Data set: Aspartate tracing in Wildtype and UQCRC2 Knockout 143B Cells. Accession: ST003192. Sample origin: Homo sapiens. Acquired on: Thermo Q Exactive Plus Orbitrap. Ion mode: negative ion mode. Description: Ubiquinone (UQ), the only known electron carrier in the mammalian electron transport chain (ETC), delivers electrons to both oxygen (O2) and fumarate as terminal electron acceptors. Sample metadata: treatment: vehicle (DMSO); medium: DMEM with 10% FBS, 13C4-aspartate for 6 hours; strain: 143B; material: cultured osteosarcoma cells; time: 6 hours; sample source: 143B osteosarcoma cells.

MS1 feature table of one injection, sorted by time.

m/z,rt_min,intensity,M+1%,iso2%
107.933,5.41,2.6e4,-,-
163.075,5.41,2.5e4,-,-
381.203,5.41,2.4e4,-,-
172.957,5.44,1.7e5,-,-
283.164,5.44,1.7e5,-,-
341.175,5.44,1.4e5,-,-
154.946,5.44,1.3e5,-,-
215.064,5.44,9.6e4,-,-
187.041,5.44,8.4e4,-,-
317.101,5.44,7.3e4,17,43
125.899,5.44,4.7e4,-,-
117.927,5.44,4.3e4,-,-
270.975,5.44,3.4e4,-,-
191.107,5.44,3.4e4,-,-
100.932,5.44,2.9e4,-,-
198.149,5.44,2.7e4,-,-
105.018,5.44,2.6e4,-,-
386.182,5.44,2.3e4,-,-
304.052,5.44,3.5e4,-,-
148.050,5.46,5.9e4,-,-
226.083,5.46,5.2e4,-,-
151.075,5.46,4.2e4,-,-
108.020,5.46,4.1e4,-,-
208.013,5.46,2.5e4,-,-
166.060,5.46,2.5e4,-,-
154.094,5.46,2.4e4,-,-
139.112,5.46,2.3e4,-,-
186.044,5.46,2.3e4,-,-
228.070,5.49,3.6e4,-,-
173.956,5.49,3.5e4,-,-
229.071,5.49,3.2e4,-,-
207.138,5.49,3.1e4,-,-
229.082,5.51,5.7e4,-,-
211.170,5.51,3.4e4,-,-
127.896,5.51,3.2e4,-,-
330.130,5.51,3.1e4,-,-
113.096,5.51,2.3e4,-,-
146.045,5.53,1.2e5,-,-
355.098,5.53,6.2e4,-,-
214.189,5.53,3.5e4,-,-
118.050,5.53,3.2e4,-,-
79.956,5.53,2.9e4,-,-
99.924,5.53,2.9e4,-,-
94.992,5.53,2.3e4,-,-
235.039,5.56,8.0e4,-,-
126.055,5.56,4.3e4,-,-
159.029,5.56,3.9e4,-,-
381.155,5.56,3.2e4,-,-
145.050,5.58,9.6e4,-,-
97.064,5.58,2.9e4,-,-
120.044,5.58,2.9e4,-,-
143.914,5.58,2.8e4,-,-
130.093,5.61,1.4e5,-,-
141.018,5.61,3.2e4,-,-
157.115,5.63,8.9e4,-,-
281.111,5.63,3.8e4,-,-
236.870,5.63,3.4e4,-,-
156.110,5.63,3.3e4,-,-
239.871,5.63,3.0e4,-,-
187.107,5.63,2.8e4,-,-
72.008,5.63,2.8e4,-,-
198.149,5.63,2.4e4,-,-
148.042,5.65,1.7e5,-,-
177.091,5.65,3.2e4,-,-
107.933,5.65,3.1e4,-,-
251.032,5.65,3.1e4,-,-
154.094,5.65,2.9e4,-,-
111.080,5.65,2.7e4,-,-
152.001,5.65,2.7e4,-,-
101.023,5.68,1.7e5,-,-
145.051,5.68,1.5e5,-,-
91.029,5.68,9.8e4,-,-
148.050,5.68,9.6e4,-,-
120.055,5.68,9.6e4,-,-
121.051,5.68,9.2e4,-,-
92.024,5.68,8.8e4,-,-
317.078,5.68,8.8e4,-,-
105.044,5.68,8.7e4,-,-
134.035,5.68,7.4e4,-,-
118.040,5.68,7.2e4,-,-
150.066,5.68,7.2e4,-,-
133.051,5.68,6.6e4,-,-
81.044,5.68,5.9e4,-,-
199.071,5.68,5.4e4,-,-
186.077,5.68,5.2e4,-,-
187.060,5.68,5.2e4,-,-
175.061,5.68,5.0e4,-,-
128.029,5.68,4.8e4,-,-
162.066,5.68,4.1e4,-,-
124.050,5.68,4.0e4,-,-
183.066,5.68,3.8e4,-,-
165.055,5.68,3.7e4,-,-
99.080,5.68,3.4e4,-,-
173.092,5.68,2.7e4,-,-
173.045,5.68,2.5e4,-,-
105.054,5.68,2.3e4,-,-
125.899,5.70,5.8e4,-,-
302.060,5.70,3.3e4,-,-
339.060,5.70,2.4e4,-,-
169.133,5.70,2.3e4,-,-
130.091,5.73,6.5e4,-,-
144.073,5.73,3.5e4,-,-
170.089,5.73,2.8e4,-,-
448.179,5.73,2.7e4,-,-
179.070,5.73,2.6e4,-,-
130.991,5.73,2.5e4,-,-
204.017,5.73,2.4e4,-,-
322.069,5.73,3.4e4,-,-
273.076,5.75,1.2e5,-,-
128.038,5.75,9.7e4,-,-
209.948,5.75,7.5e4,-,-
190.009,5.75,5.9e4,-,-
195.138,5.75,3.7e4,-,-
152.070,5.75,2.7e4,-,-
128.070,5.75,2.6e4,-,-
130.038,5.77,1.1e5,-,-
315.049,5.77,5.2e4,-,-
108.020,5.77,5.1e4,-,-
368.107,5.77,2.8e4,-,-
247.093,5.77,2.7e4,-,-
153.054,5.77,2.7e4,-,-
388.116,5.77,2.5e4,-,-
130.094,5.80,1.5e5,-,-
176.055,5.80,1.2e5,-,-
267.073,5.80,3.4e4,-,-
88.003,5.80,3.2e4,-,-
115.919,5.80,2.5e4,-,-
133.086,5.82,3.0e4,-,-
144.055,5.82,2.6e4,-,-
125.899,5.85,5.7e4,-,-
333.006,5.85,5.0e4,-,-
295.033,5.85,5.0e4,-,-
165.990,5.85,4.8e4,-,-
247.994,5.85,4.3e4,-,-
137.939,5.85,4.2e4,-,-
108.020,5.85,3.8e4,-,-
301.041,5.85,3.6e4,-,-
235.953,5.85,3.5e4,-,-
227.960,5.87,9.3e4,-,-
100.039,5.87,6.0e4,-,-
150.038,5.87,5.1e4,-,-
114.935,5.87,4.9e4,-,-
168.014,5.87,4.3e4,-,-
430.084,5.87,3.3e4,-,-
299.055,5.87,2.5e4,-,-
335.001,5.87,2.5e4,-,-
408.089,5.87,2.4e4,-,-
90.008,5.89,1.9e5,-,-
129.031,5.89,7.0e4,-,-
145.013,5.89,5.3e4,-,-
126.091,5.89,3.0e4,-,-
130.040,5.89,3.0e4,-,-
124.050,5.89,2.8e4,-,-
88.003,5.89,2.8e4,-,-
72.008,5.89,2.8e4,-,-
139.050,5.89,2.6e4,-,-
157.187,5.89,2.5e4,-,-
113.096,5.89,2.5e4,-,-
565.195,5.90,3.3e4,31,-
111.019,5.92,1.5e5,-,-
155.009,5.92,8.3e4,-,-
174.040,5.92,6.8e4,-,-
149.046,5.92,6.6e4,-,-
302.000,5.92,5.3e4,-,-
105.033,5.92,4.4e4,-,-
118.040,5.92,4.1e4,-,-
218.103,5.92,2.8e4,-,-
142.094,5.92,2.6e4,-,-
134.035,5.92,2.6e4,-,-
107.043,5.92,2.4e4,-,-
177.091,5.92,2.3e4,-,-
354.107,5.94,1.2e5,-,-
130.050,5.94,1.1e5,-,-
116.049,5.94,9.0e4,-,-
157.115,5.94,8.0e4,-,-
299.068,5.94,5.8e4,-,-
91.029,5.94,4.5e4,-,-
162.957,5.94,3.8e4,-,-
141.018,5.94,2.4e4,-,-
116.933,5.94,2.3e4,-,-
142.065,5.97,3.2e4,-,-
376.089,5.97,2.4e4,-,-
414.170,5.99,1.5e5,22,-
288.060,5.99,4.6e4,-,-
114.935,5.99,4.6e4,-,-
115.002,5.99,2.9e4,-,-
355.110,5.99,2.5e4,-,-
157.129,6.02,8.4e4,-,-
123.080,6.02,4.3e4,-,-
244.093,6.02,4.1e4,-,-
313.931,6.02,3.3e4,-,-
109.028,6.02,2.9e4,-,-
149.060,6.02,2.4e4,-,-
139.112,6.02,2.4e4,-,-
233.021,6.02,5.2e4,-,-
429.154,6.02,3.8e4,31,-
359.131,6.02,2.5e4,-,-
272.050,6.02,2.3e4,-,-
225.064,6.04,1.8e5,15,-
241.038,6.04,5.1e4,-,-
